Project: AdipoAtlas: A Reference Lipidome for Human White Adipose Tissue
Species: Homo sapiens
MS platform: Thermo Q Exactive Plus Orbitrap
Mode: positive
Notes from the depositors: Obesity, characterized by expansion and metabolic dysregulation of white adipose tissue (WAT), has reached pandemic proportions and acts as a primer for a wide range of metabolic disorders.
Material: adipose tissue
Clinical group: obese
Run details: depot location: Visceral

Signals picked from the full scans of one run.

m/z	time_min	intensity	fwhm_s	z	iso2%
218.139	1.29	2.6e5	6	-	-
281.186	1.29	2.6e5	10	-	-
236.149	1.29	2.4e5	12	-	-
300.270	1.29	2.3e5	9	-	-
748.542	1.29	2.3e5	8	-	-
568.371	1.29	2.0e5	7	-	-
982.690	1.29	2.0e5	10	-	-
358.207	1.29	1.9e5	19	-	-
465.313	1.29	1.8e5	5	-	-
968.710	1.30	2.3e6	9	1	-
266.173	1.30	2.3e6	4	1	-
348.210	1.30	2.0e6	6	1	-
419.316	1.30	1.8e6	13	2	-
255.159	1.30	1.7e6	6	1	-
986.721	1.30	1.2e6	10	1	-
301.266	1.30	9.6e5	9	-	-
462.335	1.30	8.9e5	13	-	-
278.190	1.30	8.8e5	9	-	-
178.109	1.30	8.4e5	4	-	-
192.125	1.30	7.7e5	4	-	-
190.109	1.30	6.6e5	7	-	-
966.695	1.30	6.1e5	9	1	-
176.093	1.30	6.0e5	4	-	-
945.714	1.30	6.0e5	12	-	-
180.124	1.30	5.0e5	5	-	-
962.626	1.30	4.9e5	5	1	-
179.129	1.30	4.7e5	4	-	-
167.093	1.30	3.9e5	4	-	-
426.826	1.30	3.9e5	11	-	-
219.135	1.30	3.8e5	14	-	-
984.705	1.30	3.7e5	12	-	-
204.124	1.30	3.4e5	11	-	-
289.249	1.30	3.3e5	5	-	-
996.741	1.30	3.3e5	11	1	-
433.332	1.30	3.3e5	13	-	-
302.305	1.30	3.1e5	7	-	-
820.600	1.30	3.0e5	13	-	-
429.301	1.30	2.9e5	12	-	-
233.151	1.30	2.8e5	7	-	-
208.156	1.30	2.7e5	4	-	-
169.108	1.30	2.7e5	11	-	-
992.709	1.30	2.4e5	7	-	-
183.124	1.30	2.0e5	5	-	-
182.032	1.30	1.9e5	6	-	-
277.141	1.30	1.9e5	4	-	-
163.098	1.31	1.6e6	6	-	-
272.186	1.31	1.3e6	5	1	-
548.328	1.31	5.8e5	11	-	-
330.212	1.31	5.6e5	14	-	-
177.114	1.31	4.6e5	4	-	-
237.149	1.31	3.4e5	6	-	-
180.175	1.31	3.0e5	4	-	-
201.112	1.31	2.6e5	10	-	-
208.170	1.31	2.6e5	5	-	-
282.147	1.31	2.5e5	4	-	-
751.030	1.31	2.1e5	21	-	-
492.808	1.31	1.9e5	4	-	-
447.348	1.32	2.9e5	12	-	-
245.175	1.32	2.0e5	4	-	-
187.096	1.33	3.2e5	5	-	-
235.168	1.33	1.9e5	9	-	-
251.201	1.33	2.4e6	5	1	-
462.837	1.33	4.7e5	11	-	-
214.084	1.33	3.9e5	5	-	-
285.170	1.33	2.4e5	7	-	-
191.179	1.34	3.9e5	5	-	-
420.320	1.34	2.4e5	13	-	-
214.095	1.34	2.3e5	9	-	-
228.131	1.34	1.7e5	9	-	-
230.139	1.35	5.0e5	4	-	-
246.170	1.36	2.3e6	7	1	-
262.165	1.36	4.5e5	5	-	-
251.125	1.36	3.8e5	7	-	-
348.274	1.36	3.3e5	7	-	-
197.117	1.36	2.8e5	17	-	-
275.277	1.36	2.7e5	10	-	-
448.821	1.37	1.2e6	13	-	-
238.165	1.37	1.2e6	10	1	-
416.228	1.37	1.1e6	9	1	-
227.128	1.37	1.0e6	12	-	-
213.112	1.37	8.8e5	7	-	-
426.324	1.37	7.2e5	11	-	-
483.377	1.37	5.0e5	12	-	-
284.295	1.37	2.8e5	44	-	-
879.608	1.37	2.6e5	10	-	-
476.314	1.37	1.8e5	9	-	-
338.217	1.38	2.6e5	5	-	-
214.095	1.38	2.6e5	9	-	-
243.120	1.38	2.4e5	8	-	-
553.382	1.38	2.1e5	17	-	-
186.121	1.38	1.9e5	20	-	-
212.165	1.39	7.0e5	6	-	-
206.140	1.39	4.6e5	8	-	-
405.301	1.39	4.3e5	13	-	-
169.145	1.39	4.1e5	4	-	-
215.128	1.39	2.6e5	15	-	-
288.253	1.39	2.4e5	8	-	-
183.124	1.39	1.9e5	24	-	-
229.120	1.39	1.7e5	8	-	-
153.114	1.40	2.0e6	3	-	-
